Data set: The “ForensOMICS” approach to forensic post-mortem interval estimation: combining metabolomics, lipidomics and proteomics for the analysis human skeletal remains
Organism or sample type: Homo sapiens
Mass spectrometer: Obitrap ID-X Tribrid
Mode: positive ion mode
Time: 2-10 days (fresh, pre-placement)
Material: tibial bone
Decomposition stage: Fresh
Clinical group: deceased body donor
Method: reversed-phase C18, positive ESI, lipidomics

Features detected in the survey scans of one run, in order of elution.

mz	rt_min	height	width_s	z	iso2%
853.7316	14.32	5.6e5	3	-	-
1169.8579	14.32	5.5e5	3	1	-
904.8317	14.39	1.8e6	2	1	-
901.8072	14.39	1.7e6	2	-	-
872.7725	14.39	1.7e6	2	1	-
932.7928	14.39	1.6e6	2	-	-
849.7756	14.39	1.5e6	2	-	-
846.7566	14.39	1.4e6	2	1	-
850.7859	14.39	1.4e6	2	1	-
888.7667	14.39	1.4e6	3	1	-
890.7820	14.39	1.4e6	2	1	-
916.7976	14.39	1.3e6	3	1	-
904.7618	14.39	1.0e6	2	-	-
820.7415	14.39	1.0e6	2	-	-
930.7781	14.39	8.8e5	3	1	-
914.7829	14.39	8.5e5	3	1	-
822.7557	14.39	8.3e5	2	-	-
892.7969	14.39	7.6e5	3	1	-
879.7466	14.39	6.0e5	4	-	-
898.7877	14.39	6.0e5	2	-	-
930.8494	14.39	6.0e5	4	-	-
919.8169	14.39	6.0e5	3	1	-
644.4966	14.51	3.7e6	2	1	-
746.5651	14.51	3.7e6	2	1	10
876.8021	14.51	3.3e6	4	1	23
688.5228	14.51	2.9e6	2	1	-
527.4368	14.51	2.8e6	2	1	-
906.7770	14.51	2.8e6	2	1	-
902.8184	14.51	2.8e6	4	1	-
932.7933	14.51	2.6e6	2	1	-
540.4490	14.51	2.4e6	2	1	-
790.5908	14.51	2.3e6	3	1	-
848.7714	14.51	2.1e6	3	1	-
732.5495	14.51	2.0e6	2	1	-
900.8032	14.51	2.0e6	3	1	-
813.6871	14.51	1.7e6	3	-	-
557.4470	14.51	1.7e6	2	1	-
934.8070	14.51	1.7e6	2	1	-
628.5014	14.51	1.6e6	2	1	-
388.2563	14.51	1.6e6	2	-	-
540.4125	14.51	1.5e6	3	-	-
834.6171	14.51	1.5e6	2	-	-
948.7219	14.51	1.5e6	2	1	14
815.7020	14.51	1.5e6	3	-	-
858.1033	14.51	1.5e6	3	-	-
672.5282	14.51	1.4e6	2	1	-
904.7613	14.51	1.4e6	2	1	-
872.7718	14.51	1.4e6	2	1	-
992.7481	14.51	1.4e6	2	1	23
628.4652	14.51	1.4e6	2	-	-
846.7564	14.51	1.4e6	3	1	-
814.5789	14.51	1.4e6	2	-	-
776.5753	14.51	1.3e6	3	1	-
1080.8006	14.51	1.3e6	3	1	24
584.4390	14.51	1.3e6	3	1	-
557.9167	14.51	1.3e6	6	-	-
646.4711	14.51	1.3e6	3	-	-
469.3948	14.51	1.2e6	3	-	-
1036.7743	14.51	1.2e6	3	1	22
672.4919	14.51	1.2e6	2	-	-
1124.8270	14.51	1.2e6	3	1	23
890.7817	14.51	1.2e6	2	1	-
880.1163	14.51	1.1e6	3	2	-
822.0744	14.51	1.1e6	3	-	-
432.2823	14.51	1.1e6	2	-	-
836.5913	14.51	1.1e6	3	-	-
792.6737	14.51	1.1e6	3	1	-
1168.8532	14.51	1.1e6	3	1	21
772.6166	14.51	1.1e6	2	1	-
844.0873	14.51	1.0e6	2	2	-
766.6576	14.51	1.0e6	2	1	-
526.3969	14.51	1.0e6	2	-	-
756.5370	14.51	1.0e6	3	-	-
930.7783	14.51	1.0e6	2	1	-
878.6432	14.51	9.9e5	2	-	-
920.6900	14.51	9.4e5	2	1	-
964.7165	14.51	9.2e5	2	1	-
916.7978	14.51	9.2e5	3	1	-
880.7583	14.51	9.1e5	3	1	-
716.5543	14.51	8.9e5	2	-	-
778.5498	14.51	8.7e5	3	-	-
592.7559	14.51	8.6e5	5	-	-
602.4448	14.51	8.6e5	6	-	-
901.6275	14.51	8.5e5	3	2	-
820.6016	14.51	8.5e5	3	1	-
716.5177	14.51	8.4e5	2	1	-
1008.7433	14.51	8.4e5	3	1	-
532.3868	14.51	8.0e5	2	-	-
1096.7959	14.51	7.9e5	2	1	-
876.6644	14.51	7.9e5	2	1	-
497.4263	14.51	7.7e5	2	-	-
728.5906	14.51	7.6e5	3	1	-
788.6115	14.51	7.6e5	3	1	-
832.6379	14.51	7.6e5	3	1	-
421.3545	14.51	7.6e5	3	-	-
534.0541	14.51	7.5e5	5	-	-
585.4783	14.51	7.3e5	3	-	-
476.3087	14.51	7.3e5	2	-	-
922.7720	14.51	7.3e5	3	-	-
888.7667	14.51	7.2e5	2	-	-
960.8244	14.51	7.1e5	3	1	-
683.0015	14.51	7.0e5	3	-	-
918.8123	14.51	7.0e5	3	1	-
822.7559	14.51	7.0e5	2	-	-
1052.7691	14.51	6.9e5	3	1	-
519.3791	14.51	6.8e5	3	-	-
898.7869	14.51	6.8e5	5	1	-
879.7463	14.51	6.6e5	5	-	-
553.7268	14.51	6.5e5	3	3	-
576.4126	14.51	6.5e5	3	-	-
760.5438	14.51	6.4e5	2	1	-
1184.8484	14.51	6.4e5	3	1	-
1140.8224	14.51	6.4e5	2	1	-
793.0668	14.51	6.3e5	2	-	-
892.7967	14.51	6.3e5	4	-	-
422.3861	14.51	6.3e5	3	-	-
861.6719	14.51	6.2e5	3	-	-
621.7722	14.51	6.1e5	3	-	-
620.4391	14.51	6.1e5	2	1	66
922.6700	14.51	6.0e5	3	-	-
684.5643	14.51	6.0e5	3	1	-
510.4020	14.51	6.0e5	2	-	-
924.1428	14.51	5.9e5	2	-	-
948.7860	14.51	5.8e5	3	-	-
794.6872	14.51	5.7e5	3	1	-
466.3762	14.51	5.7e5	3	-	-
865.5978	14.51	5.7e5	4	2	-
744.5859	14.51	5.5e5	3	1	-
760.5808	14.51	5.5e5	2	-	-
905.6988	14.51	5.4e5	3	-	-
818.7251	14.51	5.4e5	3	-	-
640.5382	14.51	5.3e5	2	-	-
906.7763	14.69	1.0e6	2	1	-
815.7022	14.69	8.7e5	4	-	-
932.7928	14.69	8.2e5	2	1	-
813.6869	14.69	7.6e5	6	-	-
934.8075	14.69	6.5e5	2	-	-
988.9289	14.73	1.2e6	6	1	35
962.9132	14.75	7.2e5	5	-	-
557.4468	14.92	1.2e6	3	-	-
902.8182	14.92	1.1e6	3	-	-
388.2563	14.92	9.4e5	3	-	-
875.7908	14.92	8.6e5	3	-	-
848.7715	14.92	8.1e5	3	-	-
932.7928	14.92	8.0e5	3	1	-
900.8031	14.92	7.9e5	3	1	-
934.8074	14.92	7.5e5	3	-	-
585.4786	14.92	7.0e5	3	-	-
964.7168	14.92	6.9e5	3	-	-
766.6575	14.92	6.8e5	2	1	-
432.2823	14.92	6.3e5	3	-	-
846.7562	14.92	5.9e5	2	-	-
773.5406	14.92	5.7e5	2	-	-
907.7798	14.92	5.7e5	3	-	-
872.7718	14.92	5.6e5	3	-	-
733.5534	14.92	5.4e5	3	-	-
908.7902	14.92	5.4e5	3	-	-
815.7016	14.92	5.3e5	2	-	-
